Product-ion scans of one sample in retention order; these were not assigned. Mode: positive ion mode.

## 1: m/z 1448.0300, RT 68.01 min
(1430.4011 926)
(1417.8540 133)
(1309.4498 109)
(1290.6160 100)
(1190.1489 240)
(1031.2988 233)
(901.8602 184)
(899.7742 92)
(881.6246 142)
(875.5819 704)
(873.5853 495)
(869.5752 132)
(854.6827 91)
(849.6061 198)
(847.6019 999)
(845.6459 350)
(701.7609 219)
(607.7132 132)
(601.6707 188)
(599.7682 143)
(519.6183 93)
(382.3108 128)

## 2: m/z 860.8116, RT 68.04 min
(860.8166 168)
(264.2669 382)
(262.2505 40)
(185.0754 98)
(184.0721 999)

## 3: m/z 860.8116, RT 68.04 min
(843.9095 214)
(842.8450 999)
(825.8838 102)
(802.8254 408)
(801.3093 123)
(800.3494 56)
(784.8398 923)
(773.8243 69)
(719.7833 119)
(675.7444 476)
(604.7260 54)
(603.7129 66)
(580.6542 173)
(578.6390 276)
(577.6722 57)
(576.6895 57)
(554.6375 203)
(552.6516 134)
(528.6425 171)
(526.5951 204)
(264.3152 315)
(184.0554 305)

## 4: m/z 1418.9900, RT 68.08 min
(1401.3933 999)
(1360.6522 407)
(1359.5675 347)
(1358.6862 207)
(1349.2201 469)
(1348.1340 330)
(1338.6521 341)
(1290.7637 195)
(1267.1809 237)
(1225.8215 224)
(1193.0240 177)
(1181.0513 188)
(1150.3901 243)
(1081.2179 356)
(836.7029 175)
(789.4083 340)
(749.7363 221)
(681.5216 192)
(678.3232 169)
(636.8163 203)
(543.9725 173)
(438.2531 236)

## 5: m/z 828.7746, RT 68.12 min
(811.8433 114)
(810.8923 999)
(793.8840 27)
(770.8093 34)
(768.8926 27)
(687.8085 317)
(643.7798 60)
(576.5510 38)
(574.7527 29)
(573.8363 39)
(572.7823 46)
(571.6858 27)
(564.6566 53)
(559.6196 60)
(548.7440 34)
(546.6429 104)
(545.6548 28)
(540.7281 31)
(533.5455 27)
(522.6656 396)
(392.3727 101)
(184.0632 668)

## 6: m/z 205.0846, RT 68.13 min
(188.1350 182)
(177.2033 82)
(169.1996 80)
(163.9695 22)
(161.0580 43)
(160.0190 125)
(158.9174 63)
(153.1860 57)
(149.9781 73)
(149.0752 999)
(145.1439 88)
(144.1456 25)
(123.1583 81)
(121.8711 42)
(109.1391 84)

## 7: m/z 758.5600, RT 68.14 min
(740.8326 229)
(739.8602 55)
(617.7322 77)
(504.5367 31)
(503.2104 108)
(502.5696 315)
(474.5482 22)
(429.2354 32)
(420.3855 27)
(395.4165 39)
(392.3279 152)
(390.3787 23)
(367.4374 43)
(364.2713 102)
(281.0237 76)
(264.2644 136)
(184.0690 999)

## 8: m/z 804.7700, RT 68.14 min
(786.7637 97)
(548.5380 86)
(530.5241 23)
(522.5215 999)
(504.5113 151)
(302.3034 28)
(284.2932 258)
(280.2619 24)
(266.2829 253)
(256.2621 217)
(186.0770 32)
(185.0761 107)
(184.0723 677)
(124.9990 28)
(123.1161 30)
(109.1004 35)
(97.1008 28)
(95.0851 59)

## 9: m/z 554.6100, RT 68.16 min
(536.8342 60)
(535.8828 999)

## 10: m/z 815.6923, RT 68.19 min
(798.7831 123)
(797.7217 348)
(780.8707 23)
(630.6104 63)
(574.6496 45)
(572.6236 24)
(548.7063 27)
(547.4418 33)
(546.4868 430)
(545.5002 189)
(544.5075 34)
(520.4774 25)
(424.4381 41)
(423.5014 22)
(393.2916 62)
(392.3157 91)
(365.2657 36)
(364.3195 42)
(184.9134 75)
(184.0201 999)

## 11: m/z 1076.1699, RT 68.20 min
(552.6046 999)
(538.5886 159)
(524.5734 968)
(491.3082 23)
(490.3047 46)
(296.3292 62)
(268.2984 22)

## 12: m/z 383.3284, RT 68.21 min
(366.3710 37)
(365.3299 999)
(327.2014 79)
(323.1090 46)
(297.3593 41)
(285.2994 44)
(281.2877 35)
(271.3346 39)
(257.3078 52)
(253.2201 38)
(247.2343 100)
(243.1754 44)
(239.1584 45)
(229.2585 44)
(215.0793 29)
(213.1494 33)
(177.1873 32)
(175.1795 35)
(157.0912 121)
(145.0858 30)
(135.1454 39)
(127.0764 42)

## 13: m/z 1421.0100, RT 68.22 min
(1403.5199 999)
(1402.6669 941)
(1362.5033 146)
(1359.2831 212)
(1355.6660 142)
(1284.5066 188)
(1139.8800 266)
(1138.8726 262)
(1136.9912 180)
(1066.2195 182)
(1036.9944 148)
(1026.8021 233)
(995.0551 155)
(902.3936 186)
(846.7229 230)
(834.7284 256)
(833.9316 391)
(832.5557 263)
(818.6340 369)
(750.7119 247)
(720.5854 140)
(574.6923 216)

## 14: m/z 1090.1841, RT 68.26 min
(552.6047 999)
(538.5891 971)
(534.5947 59)
(520.5789 57)
(504.3210 48)
(300.3241 37)
(296.3294 287)
(282.3139 99)

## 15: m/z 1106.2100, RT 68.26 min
(554.6115 495)
(553.6082 999)
(552.6048 480)
(504.3208 61)
(297.3328 25)
(296.3298 29)

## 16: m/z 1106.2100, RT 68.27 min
(555.4673 21)
(554.6437 499)
(553.7117 999)
(552.7959 541)

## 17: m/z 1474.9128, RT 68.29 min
(1441.3737 397)
(1415.2546 569)
(1318.9685 311)
(1263.9802 999)
(901.6992 775)
(890.4572 736)
(878.6851 219)
(875.6914 737)
(874.7692 644)
(873.5410 722)
(862.7620 299)
(856.6926 461)
(850.8868 466)
(847.5179 859)
(835.9259 682)
(693.8150 824)
(627.4895 270)
(601.6880 305)
(599.8495 601)
(576.7949 433)
(575.6211 471)
(467.3841 360)

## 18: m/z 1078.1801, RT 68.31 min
(554.6118 530)
(553.6083 999)
(552.6052 483)
(539.5930 25)
(526.5810 453)
(525.5777 964)
(524.5739 508)
(491.3087 70)
(490.3055 109)
(297.3332 31)
(296.3298 51)
(268.2984 21)

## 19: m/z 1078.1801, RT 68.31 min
(554.7034 528)
(553.7185 999)
(552.7588 499)
(539.8321 24)
(526.6705 402)
(525.7032 899)
(524.7399 516)
(491.4054 73)
(490.4311 109)

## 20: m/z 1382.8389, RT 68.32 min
(1366.4075 607)
(1365.4896 324)
(1339.3671 310)
(1324.2838 999)
(1308.8323 272)
(1242.2284 338)
(1132.9839 436)
(1118.2225 291)
(1112.0363 288)
(1059.9861 331)
(898.8364 268)
(822.8887 445)
(821.7310 971)
(809.3275 284)
(804.6558 307)
(797.8457 334)
(797.1245 345)
(795.6974 363)
(781.6815 338)
(780.8679 471)
(630.8387 265)
(614.5380 258)

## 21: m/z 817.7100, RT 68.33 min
(800.7827 999)
(799.7762 186)
(782.7876 181)
(632.6866 492)
(602.6602 200)
(601.6154 66)
(600.5941 64)
(576.6028 204)
(575.5781 81)
(574.5827 432)
(573.5945 177)
(548.5493 810)
(547.5610 426)
(546.5449 468)
(545.5870 238)
(522.5115 80)
(520.5295 389)
(519.5307 225)
(518.5043 90)
(494.4633 58)
(185.0210 71)
(184.0816 463)

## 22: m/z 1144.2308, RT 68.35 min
(1126.2228 74)
(1099.3324 25)
(1084.2021 22)
(891.8345 36)
(595.5629 27)
(594.2164 25)
(592.7810 194)
(581.3961 31)
(580.4211 31)
(574.5278 27)
(560.4904 40)
(558.6813 45)
(557.6825 28)
(556.7646 27)
(552.8241 39)
(533.5541 348)
(532.4758 999)
(505.6518 36)
(504.4366 43)
(490.4691 84)
(434.4951 97)
(392.4811 25)

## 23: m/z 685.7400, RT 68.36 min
(554.6111 999)
(553.6076 395)
(552.6066 49)
(430.0862 34)
(429.0875 21)
(360.0261 23)
(359.0274 29)
(356.0667 26)
(355.0667 21)
(133.1407 66)
(132.1374 178)

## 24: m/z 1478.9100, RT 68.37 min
(1461.4182 72)
(905.6748 81)
(904.7800 549)
(903.7147 549)
(878.6908 733)
(877.7720 999)
(876.7968 984)
(875.7948 961)
(874.9677 169)
(859.6671 68)
(851.8608 137)
(850.6866 544)
(849.6624 578)
(821.4935 69)
(630.7194 161)
(604.6275 184)
(603.6719 377)
(602.8751 251)
(601.6378 509)
(576.6439 180)
(575.6515 257)
(441.3347 83)

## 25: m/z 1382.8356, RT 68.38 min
(1366.0612 392)
(1365.3411 999)
(1364.5526 708)
(1348.1492 344)
(1326.0940 234)
(1322.5820 292)
(1053.7754 240)
(836.7172 238)
(831.0349 322)
(822.8578 290)
(807.9355 333)
(799.0197 254)
(796.7383 400)
(780.7434 662)
(778.4713 337)
(771.9123 226)
(770.8743 359)
(769.6542 264)
(752.5081 407)
(744.8524 309)
(675.4534 232)
(415.1981 250)

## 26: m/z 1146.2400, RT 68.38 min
(1092.0931 41)
(1051.5945 46)
(1026.6250 43)
(908.7310 44)
(734.3425 44)
(683.2753 44)
(653.2969 42)
(606.8661 44)
(594.6532 69)
(575.1201 41)
(573.5594 41)
(552.6078 68)
(543.9936 44)
(533.3545 641)
(532.3514 999)
(491.3153 67)
(490.2972 80)
(439.0796 40)
(435.3775 116)
(434.3754 125)
(399.2697 41)
(372.4081 41)

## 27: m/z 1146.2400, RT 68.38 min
(1128.2227 33)
(622.8152 60)
(608.9243 34)
(594.7491 491)
(560.4875 30)
(558.5315 28)
(552.7098 202)
(534.4323 50)
(533.4333 719)
(532.4399 999)
(491.5004 38)
(490.3605 67)
(435.5288 36)
(434.4548 47)

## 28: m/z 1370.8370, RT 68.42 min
(1198.8656 838)
(1120.7059 717)
(1093.6016 511)
(1042.7349 451)
(990.7018 561)
(989.7869 518)
(821.6996 471)
(796.6309 521)
(770.7054 500)
(769.5605 685)
(755.4760 461)
(742.6488 613)
(691.6701 478)
(666.4362 498)
(638.5439 796)
(624.5090 502)
(585.5291 445)
(484.5855 554)
(441.3569 442)
(351.2426 524)
(339.2117 451)
(325.1966 999)

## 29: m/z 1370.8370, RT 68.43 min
(1353.4347 884)
(1119.9707 999)
(1041.7839 436)
(977.8419 435)
(963.9597 329)
(845.3051 494)
(784.7013 328)
(781.5980 399)
(768.7159 513)
(741.6288 485)
(637.5392 600)
(587.5458 439)
(561.3784 330)
(559.3523 394)
(547.2949 608)
(533.4764 531)
(457.3230 550)
(429.2203 856)
(415.3256 564)
(353.2678 344)
(339.2680 833)
(325.2591 967)

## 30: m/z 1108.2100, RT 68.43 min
(556.6172 160)
(555.6147 635)
(554.6113 999)
(553.6080 639)
(552.6048 158)
(297.3336 40)
(296.3293 24)

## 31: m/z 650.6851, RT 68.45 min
(633.7262 190)
(632.7452 999)
(631.8765 42)
(620.7360 31)
(615.7678 59)
(614.6422 39)
(604.8398 39)
(594.6606 34)
(593.8530 23)
(592.7175 966)
(590.7153 59)
(589.9933 22)
(394.4656 54)
(386.4278 52)
(385.4649 27)
(370.4251 21)
(340.3628 25)
(328.3196 48)
(323.3362 355)
(310.3616 30)
(295.3057 274)
(267.2970 33)

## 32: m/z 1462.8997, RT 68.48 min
(1445.4297 645)
(1213.0167 853)
(1134.9434 451)
(903.5951 331)
(889.6685 658)
(877.6652 535)
(875.5356 791)
(861.6425 999)
(849.5359 348)
(770.5249 396)
(742.6370 359)
(692.5389 375)
(588.5038 398)
(587.6099 649)
(575.5844 333)
(533.4753 516)
(483.4031 338)
(457.3179 544)
(430.2729 361)
(429.2912 803)
(353.2484 348)
(325.2507 750)

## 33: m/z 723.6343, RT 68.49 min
(706.6144 585)
(705.7839 999)
(704.8790 821)
(691.8619 94)
(687.8984 114)
(680.6351 129)
(679.4427 116)
(665.6643 155)
(664.6501 99)
(663.7268 91)
(662.8922 87)
(660.8651 151)
(647.7555 89)
(625.6564 425)
(606.9270 91)
(599.6750 315)
(597.5433 214)
(596.5167 169)
(595.7906 96)
(593.0264 115)
(582.6765 89)
(534.6121 89)

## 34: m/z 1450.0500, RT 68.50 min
(1432.4076 54)
(1431.4615 24)
(903.6321 69)
(877.6119 205)
(876.3073 78)
(875.5636 999)
(873.8041 46)
(863.5990 22)
(857.6486 41)
(855.5616 21)
(849.5323 931)
(847.6667 230)
(831.6185 48)
(829.5029 29)
(821.6880 59)
(821.0718 23)
(629.7744 35)
(603.6661 92)
(601.6237 355)
(575.5658 334)
(573.6034 77)
(547.6105 21)

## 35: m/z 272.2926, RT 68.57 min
(255.1667 121)
(254.2622 999)
(231.0812 27)
(213.0433 28)
(212.1190 42)
(97.1339 25)

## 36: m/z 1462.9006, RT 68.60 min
(1290.2485 286)
(1212.1060 585)
(1133.7561 778)
(1003.9529 407)
(989.8845 225)
(977.7979 259)
(873.7002 235)
(795.6990 328)
(741.5477 216)
(665.5405 351)
(637.5145 398)
(601.1919 243)
(587.4675 199)
(561.4785 577)
(533.3708 470)
(457.3885 355)
(455.3719 333)
(429.3247 938)
(379.3344 284)
(353.3478 391)
(339.2977 255)
(325.3394 999)

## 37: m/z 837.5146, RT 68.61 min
(820.5454 182)
(819.8870 137)
(818.9697 67)
(781.8099 62)
(778.8352 421)
(777.9421 106)
(581.8351 64)
(580.6454 83)
(555.7125 161)
(554.6371 256)
(553.6736 37)
(552.7867 34)
(530.6739 38)
(529.6207 83)
(528.6411 141)
(503.6502 241)
(502.5838 310)
(464.2931 29)
(463.5238 999)
(340.0087 165)
(265.2864 99)
(264.2495 408)

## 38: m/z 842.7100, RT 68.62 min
(825.8677 861)
(825.0576 143)
(807.8444 115)
(657.7023 313)
(627.6599 25)
(601.6033 124)
(599.6063 123)
(597.6077 21)
(575.6135 217)
(574.6473 22)
(573.6110 999)
(571.5841 320)
(547.5735 384)
(545.5765 374)
(543.5797 81)
(521.6322 45)
(519.5345 133)
(391.4339 24)
(390.3421 22)
(311.3510 36)
(184.0851 160)

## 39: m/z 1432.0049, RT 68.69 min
(1416.1427 361)
(1415.3890 999)
(1414.2668 105)
(1389.5726 136)
(1373.5515 192)
(1333.5123 117)
(1222.1998 115)
(1188.7443 206)
(1077.0905 105)
(1068.0455 105)
(964.0291 141)
(900.0055 106)
(884.8562 99)
(881.7367 129)
(871.2864 101)
(847.4641 105)
(846.0701 115)
(844.9258 109)
(830.7103 339)
(829.5775 167)
(808.6644 100)
(803.7651 117)

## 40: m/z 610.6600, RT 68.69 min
(592.6392 150)
(591.6584 172)
(460.4865 239)
(418.9923 141)
(400.9821 232)
(357.3906 288)
(355.0675 696)
(354.3698 271)
(353.3952 199)
(352.3906 202)
(301.3279 301)
(300.3238 335)
(299.0596 434)
(297.3331 252)
(296.3288 421)
(285.0078 999)
(283.2615 374)
(281.0487 237)
(266.9977 165)
(239.0935 276)
(221.0828 444)
(149.0439 608)

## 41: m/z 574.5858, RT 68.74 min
(559.7335 30)
(557.5946 49)
(556.6567 216)
(555.7447 84)
(476.5191 52)
(350.3983 30)
(349.4310 32)
(322.3393 999)
(321.3197 357)
(320.3108 46)
(319.3836 35)
(306.3252 216)
(265.2804 68)
(264.2956 41)

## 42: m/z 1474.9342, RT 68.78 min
(1459.2278 316)
(1457.1650 194)
(1448.2601 306)
(1282.3584 248)
(1206.2523 277)
(1196.7043 248)
(1136.0208 179)
(901.5629 507)
(900.7599 241)
(882.7682 199)
(881.7422 325)
(877.8043 190)
(875.7350 999)
(874.9467 624)
(873.5780 399)
(849.7642 702)
(847.6090 416)
(814.8160 194)
(755.9023 195)
(728.6266 194)
(601.7051 668)
(575.5664 256)

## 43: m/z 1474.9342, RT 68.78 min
(1462.7329 578)
(1439.7114 175)
(1386.4459 360)
(1146.2916 282)
(956.6154 295)
(925.7448 392)
(901.6260 383)
(899.5664 999)
(882.3611 289)
(872.9036 214)
(871.4694 765)
(853.3484 195)
(844.9587 382)
(781.4994 276)
(772.6294 172)
(740.5537 263)
(715.7047 251)
(561.6177 279)
(427.2738 289)
(401.7776 183)
(381.2629 186)
(365.2394 133)

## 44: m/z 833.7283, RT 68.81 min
(816.8505 443)
(815.8358 999)
(774.8025 92)
(773.7623 117)
(746.6458 72)
(692.4374 79)
(648.7501 233)
(591.5939 77)
(577.6358 132)
(576.8500 107)
(564.6672 121)
(562.6601 141)
(560.7366 90)
(551.5930 97)
(549.6505 103)
(548.6243 95)
(536.5903 99)
(505.4648 83)
(504.3215 114)
(356.0495 127)
(355.0643 181)
(184.0514 450)

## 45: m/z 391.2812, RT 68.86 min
(374.2766 28)
(373.2625 58)
(279.1274 999)
(261.0157 206)
(167.0630 174)
(148.9542 837)
(113.0986 318)
(71.0719 133)

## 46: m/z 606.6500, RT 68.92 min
(589.7580 23)
(588.7152 66)
(341.2699 24)
(340.3772 999)
(312.3357 63)
(300.3436 38)
(284.9226 45)
(284.2742 736)
(270.2650 24)
(265.3165 22)

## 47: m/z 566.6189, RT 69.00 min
(549.6757 118)
(548.7291 999)
(547.6967 94)
(536.7271 141)
(327.3921 58)
(298.3309 56)
(282.3457 305)
(267.3153 123)

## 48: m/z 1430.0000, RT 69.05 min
(1412.2898 597)
(1398.2087 122)
(1371.5109 216)
(1369.2354 149)
(1295.0614 141)
(1249.7461 136)
(1147.9236 166)
(1101.1599 199)
(951.1647 125)
(853.6239 518)
(852.6066 999)
(851.6179 161)
(843.1036 205)
(827.8435 227)
(825.5864 180)
(817.8011 140)
(800.8888 184)
(729.4909 179)
(579.7019 235)
(578.7787 334)
(577.7325 191)
(550.0510 135)

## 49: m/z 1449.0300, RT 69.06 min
(1431.4347 866)
(1430.6049 395)
(1389.4485 373)
(1081.1301 441)
(878.2108 605)
(877.5438 566)
(876.7074 681)
(875.6818 793)
(874.6094 895)
(873.5444 825)
(872.7397 525)
(861.7632 438)
(860.6189 514)
(849.5575 999)
(848.6289 698)
(847.6334 393)
(845.1071 450)
(828.8434 543)
(602.5438 528)
(601.7082 544)
(575.6058 522)
(573.6982 370)

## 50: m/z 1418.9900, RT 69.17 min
(1401.4313 875)
(1400.3945 999)
(1387.5890 399)
(1383.7472 329)
(1374.1290 513)
(1357.3417 243)
(1137.3992 233)
(1083.1274 299)
(1081.0253 857)
(879.1705 244)
(858.3293 804)
(831.8665 567)
(831.0084 288)
(824.6359 396)
(816.7688 302)
(815.8943 412)
(812.9622 449)
(811.9969 240)
(806.5139 278)
(804.8168 286)
(799.8337 294)
(706.1014 510)

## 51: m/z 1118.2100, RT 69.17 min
(566.6204 925)
(552.6048 999)
(548.6116 42)
(534.5905 32)
(505.3229 29)
(504.3177 34)
(352.3923 25)
(328.3526 21)
(310.3450 27)
(300.3236 106)
(296.3294 228)
(282.3133 37)

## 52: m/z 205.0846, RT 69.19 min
(201.0926 46)
(198.0953 28)
(190.1277 37)
(186.1367 81)
(177.0414 144)
(163.9718 115)
(161.1931 212)
(159.1808 84)
(149.8088 177)
(149.0828 999)
(147.1031 85)
(145.1536 123)
(144.1606 76)
(135.1720 182)
(130.0573 34)
(123.1658 32)
(81.0757 27)

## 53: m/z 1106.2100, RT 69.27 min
(554.6902 511)
(553.7051 999)
(552.7162 488)

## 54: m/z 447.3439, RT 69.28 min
(431.0434 139)
(429.5269 35)
(307.2466 339)
(289.8088 46)
(289.1008 999)
(149.0389 67)
(141.8464 24)
(141.0857 694)
(99.1058 189)
(85.1071 182)

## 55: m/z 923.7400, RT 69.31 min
(655.8533 48)
(635.8387 58)
(626.7580 44)
(554.6107 578)
(553.6069 999)
(552.6022 332)
(459.2213 40)
(459.2020 41)
(458.6888 45)
(383.9838 55)
(364.4355 52)
(333.6767 57)
(318.7971 67)
(244.8061 50)
(236.8190 48)
(227.8860 44)
(184.0723 413)
(127.0247 37)
(95.0852 44)

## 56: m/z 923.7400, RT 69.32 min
(906.9612 104)
(906.0599 106)
(904.9806 45)
(888.3516 23)
(865.8173 198)
(865.0240 20)
(864.0420 20)
(554.7615 296)
(553.7082 999)
(552.7349 566)

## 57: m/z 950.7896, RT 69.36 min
(933.9009 71)
(933.0205 118)
(916.9995 70)
(820.8929 57)
(802.8409 75)
(801.9032 65)
(792.7903 68)
(791.8917 273)
(774.8728 168)
(773.8719 112)
(763.7686 180)
(679.7480 94)
(619.6600 233)
(603.7173 416)
(553.7499 545)
(552.7159 999)
(537.5784 87)
(521.6147 195)
(509.4969 285)
(493.5001 519)
(491.5405 99)
(463.5306 67)

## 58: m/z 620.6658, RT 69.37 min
(603.6949 55)
(602.6603 99)
(340.4040 999)
(326.3980 28)
(284.3419 650)

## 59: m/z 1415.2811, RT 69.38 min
(1398.2457 336)
(1373.6694 267)
(1372.5284 330)
(1366.1592 261)
(1356.4237 399)
(1319.1703 338)
(1151.8761 362)
(1133.9064 364)
(1032.1602 269)
(951.7620 289)
(921.8879 292)
(888.7206 320)
(867.7317 624)
(843.8551 280)
(832.6792 309)
(831.9663 342)
(829.8411 324)
(813.7208 999)
(812.7428 651)
(811.5581 259)
(798.9543 272)
(715.5193 257)

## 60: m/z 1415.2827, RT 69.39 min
(1398.4048 230)
(1397.3634 999)
(1357.5994 222)
(1313.2867 257)
(1185.8406 173)
(1090.9143 212)
(1002.5803 212)
(872.7854 156)
(851.6924 175)
(841.3403 228)
(830.7675 215)
(828.8795 404)
(827.6995 169)
(826.7244 169)
(812.7146 256)
(804.7538 256)
(802.1141 299)
(786.7878 351)
(785.1912 264)
(688.8638 165)
(629.8242 344)
(578.6652 170)

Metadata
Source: Homo sapiens
MS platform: LTQ Orbitrap Velos
Preparation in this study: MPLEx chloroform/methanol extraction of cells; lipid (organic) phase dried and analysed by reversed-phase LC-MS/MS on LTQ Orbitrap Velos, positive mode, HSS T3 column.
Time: 48 h
Treatment: icMERS-CoV infection
Method: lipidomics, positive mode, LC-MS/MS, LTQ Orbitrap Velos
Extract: MPLEx chloroform/methanol, lipid phase
Material: primary human airway epithelial cells
Dataset: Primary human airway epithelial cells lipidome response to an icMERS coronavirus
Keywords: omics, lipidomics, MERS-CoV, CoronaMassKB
